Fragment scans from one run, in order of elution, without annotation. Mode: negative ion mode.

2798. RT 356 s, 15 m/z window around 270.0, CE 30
62.0	8
87.0	4
103.0	27
104.0	5
105.0	6
115.0	9
117.0	8
119.0	10
121.0	5
123.0	4
131.0	100
132.0	15
133.0	21
134.0	7
147.0	31
148.0	4
159.0	58
160.0	11
161.0	13
175.0	17
220.9	5
248.9	6

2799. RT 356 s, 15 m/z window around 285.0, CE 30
62.0	7
87.0	3
103.0	14
115.0	5
119.0	17
121.0	4
131.0	57
132.0	7
133.0	15
147.0	100
159.0	26
160.0	4
161.0	10
175.0	79
276.9	3
283.3	4

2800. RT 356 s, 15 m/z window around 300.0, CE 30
119.0	15
147.0	100
175.0	73

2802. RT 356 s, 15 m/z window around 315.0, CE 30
57.0	5
62.0	15
99.0	5
119.0	13
123.0	9
147.0	61
151.0	32
161.0	10
175.0	43
178.9	15
181.0	5
183.0	58
184.0	11
189.0	6
191.9	12
220.9	6
236.9	8
264.9	6
266.9	5
310.9	7
311.2	100
312.2	18

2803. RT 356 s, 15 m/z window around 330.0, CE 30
57.0	6
75.0	8
87.0	6
93.0	5
131.0	6
147.0	17
148.0	5
175.0	7
183.0	69
184.0	8
236.9	7
239.0	5
294.9	6
311.3	8
325.2	100
325.3	6
326.2	24
327.2	8
327.3	34
328.3	10
329.3	22
330.3	6

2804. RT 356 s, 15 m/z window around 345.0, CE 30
119.0	12
131.0	13
147.0	28
181.0	32
183.0	65
195.0	11
220.9	29
227.2	12
238.9	18
248.9	16
266.9	37
282.9	23
285.2	12
296.9	17
310.9	51
313.2	10
324.9	13
338.9	11
339.2	100
339.3	18
340.2	19
343.3	15

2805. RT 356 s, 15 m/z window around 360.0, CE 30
119.0	35
131.0	43
133.0	18
147.0	100
159.0	15
161.0	33
175.0	68
181.0	19
195.0	14
196.9	18
220.9	25
234.9	13
236.9	21
238.9	13
264.9	23
266.9	25
282.9	15
310.9	16
326.9	18
327.1	16
329.2	14
357.2	46

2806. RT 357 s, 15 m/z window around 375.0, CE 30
103.0	14
119.0	11
131.0	29
133.0	7
147.0	100
159.0	11
175.0	72
189.0	7
210.1	21
217.0	20
219.0	9
232.9	13
236.9	9
245.0	7
260.9	8
264.9	17
278.9	8
304.9	12
306.9	13
326.9	11
334.9	8
373.2	8

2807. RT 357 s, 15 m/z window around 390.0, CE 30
87.0	8
103.0	34
105.0	8
119.0	15
131.0	51
132.0	8
133.0	15
147.0	100
149.0	8
159.0	19
161.0	8
164.9	9
175.0	75
205.0	19
220.9	9
232.9	55
234.9	14
248.9	12
260.9	31
262.9	9
276.9	12
387.3	8

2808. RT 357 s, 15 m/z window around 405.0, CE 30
103.0	8
115.0	4
117.0	5
119.0	13
131.0	46
132.0	6
133.0	9
136.9	4
147.0	88
148.0	4
149.0	8
159.0	27
161.0	14
164.9	7
175.0	100
220.9	9
248.9	15
259.1	5
275.0	6
276.9	26
288.9	13
289.9	4

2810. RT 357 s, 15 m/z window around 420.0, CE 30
119.0	10
131.0	17
133.0	6
147.0	100
148.0	4
159.0	9
161.0	7
175.0	94
176.0	4
220.9	4
248.9	5
276.9	8
288.9	6
304.9	11
366.9	3

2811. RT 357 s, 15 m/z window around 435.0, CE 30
119.0	7
147.0	96
175.0	100
176.0	5
220.9	3
264.9	3
304.9	20
350.9	3
382.9	5
434.9	3

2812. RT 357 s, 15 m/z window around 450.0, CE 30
87.0	13
103.0	13
119.0	24
131.0	30
133.1	29
147.0	100
161.0	40
162.1	15
175.0	81
236.9	30
264.9	49
280.9	13
310.9	19
325.2	12
338.9	16
354.9	15
366.9	21
382.9	17
410.9	12
424.9	12
446.1	17
448.1	13

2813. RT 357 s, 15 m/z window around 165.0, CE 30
69.0	95
87.0	8
91.0	7
103.0	86
104.0	12
105.0	36
108.9	3
119.0	61
131.0	100
132.0	17
133.0	84
136.9	17
138.9	5
147.0	30
159.0	3
161.0	3

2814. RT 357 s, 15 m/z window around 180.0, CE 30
119.0	59
147.0	100
175.0	7

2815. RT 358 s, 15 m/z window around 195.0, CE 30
57.0	18
59.0	10
59.0	24
62.0	100
87.0	14
91.0	13
111.1	13
119.0	25
125.1	17
133.0	11
135.0	13
137.1	10
154.9	18
155.1	18
161.0	94
164.0	15
168.9	18
169.0	71
181.0	11
183.0	15
189.0	21
191.1	14

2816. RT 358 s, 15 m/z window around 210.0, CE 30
57.0	4
103.0	4
119.0	5
131.0	5
135.0	10
144.0	35
145.0	4
147.0	4
153.0	15
161.0	4
163.0	11
171.0	6
181.0	100
182.0	20
183.0	19
183.0	4
189.0	6
198.0	24
204.0	25
205.0	4
207.0	12
209.0	5

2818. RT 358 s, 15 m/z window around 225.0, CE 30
55.7	11
77.5	15
88.9	12
102.2	16
105.3	14
109.0	13
131.0	57
133.0	18
159.0	28
167.0	35
171.8	14
178.9	28
181.0	58
183.0	14
195.0	90
196.0	13
196.9	100

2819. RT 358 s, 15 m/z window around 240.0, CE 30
87.0	15
103.0	78
105.0	11
119.0	18
121.0	13
131.0	100
132.0	11
133.0	17
147.0	78
159.0	31
161.0	14
175.0	54
178.9	15
189.0	52
190.0	13
191.0	17
196.9	58
205.0	11
211.0	35
217.0	86
218.0	27
219.0	37

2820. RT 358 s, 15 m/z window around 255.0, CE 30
89.0	9
103.0	68
104.0	8
105.0	8
117.0	45
121.0	18
131.0	100
132.0	12
133.0	17
147.0	15
148.9	10
159.0	22
161.0	9
175.0	12
175.0	11
189.0	16
203.0	14
205.0	8
215.0	11
231.0	17
232.9	13
255.2	43

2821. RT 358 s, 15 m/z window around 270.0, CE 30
62.0	6
97.0	4
103.0	22
105.0	5
115.0	8
117.0	8
119.0	8
121.0	5
123.0	4
131.0	100
132.0	14
133.0	21
134.0	5
147.0	32
148.0	4
148.9	5
159.0	63
160.0	8
161.0	15
175.0	18
220.9	4
248.9	5

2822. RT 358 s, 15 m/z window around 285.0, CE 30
62.0	5
103.0	13
115.0	4
119.0	18
131.0	55
132.0	8
133.0	16
147.0	100
159.0	25
160.0	4
161.0	9
175.0	85
248.9	4
283.3	5

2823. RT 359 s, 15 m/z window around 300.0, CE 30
119.0	18
147.0	100
148.0	3
175.0	79

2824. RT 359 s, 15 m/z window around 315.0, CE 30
57.0	7
62.0	23
97.0	7
119.0	18
123.0	6
131.0	6
147.0	74
151.0	33
161.0	10
175.0	45
178.9	19
181.0	6
183.0	61
184.0	10
189.0	7
191.9	8
220.9	5
236.9	10
264.9	8
311.2	100
312.2	24
313.2	6

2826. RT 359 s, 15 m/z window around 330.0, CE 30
87.0	4
93.0	6
97.1	5
103.0	4
119.0	5
147.0	13
148.0	4
149.0	6
175.0	8
181.0	4
183.0	62
184.0	9
223.0	4
236.9	5
294.9	5
311.3	6
325.2	100
326.2	21
327.3	40
328.3	12
329.3	20
330.3	7

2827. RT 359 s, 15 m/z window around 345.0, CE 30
87.0	11
119.0	12
131.0	14
147.0	34
175.0	16
181.0	38
183.0	73
184.0	12
220.9	35
227.2	15
238.9	19
266.9	45
282.9	25
285.2	19
310.9	47
313.2	15
324.9	18
339.2	100
339.3	21
340.2	22
341.2	12
343.3	13

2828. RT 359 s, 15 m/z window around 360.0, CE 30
87.0	12
119.0	33
131.0	37
133.0	12
147.0	100
159.0	12
161.0	33
175.0	55
195.0	15
196.9	14
220.9	27
234.9	12
236.9	19
238.9	12
264.9	23
266.9	21
310.9	22
326.9	25
327.1	20
329.2	14
357.2	60
358.2	14

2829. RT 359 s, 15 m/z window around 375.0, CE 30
91.8	8
103.0	18
119.0	16
131.0	29
133.0	14
147.0	100
159.0	11
175.0	95
196.9	10
205.0	11
210.1	28
217.0	23
219.0	14
232.9	17
236.9	19
260.9	10
264.9	30
278.9	8
304.9	19
306.9	11
334.9	10
373.2	8

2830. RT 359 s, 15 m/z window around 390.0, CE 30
103.0	34
119.0	16
121.0	8
131.0	67
133.0	17
136.9	10
147.0	100
149.0	11
159.0	25
161.0	12
164.9	15
175.0	79
205.0	27
220.9	9
232.9	52
233.9	9
234.9	12
248.9	12
260.9	29
262.9	11
276.9	10
294.9	10

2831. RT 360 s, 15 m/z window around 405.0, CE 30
103.0	9
117.0	5
119.0	15
131.0	54
132.0	7
133.0	13
136.9	6
147.0	100
149.0	5
159.0	33
161.0	11
164.9	7
175.0	96
176.0	5
220.9	7
247.0	5
248.9	12
250.9	6
275.0	6
276.9	19
278.9	6
288.9	14

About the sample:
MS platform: Thermo Q Exactive Orbitrap
Material: small molecule standard mixes
Run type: standard
Method: negative ion mode, C18 reversed phase
Sample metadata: sample source: standards (STD); chromatography: Reversed phase; Thermo Hypersil GOLD aQ C18 (100 x 2.1mm,1.9um); pulldowngroup: standards
Study: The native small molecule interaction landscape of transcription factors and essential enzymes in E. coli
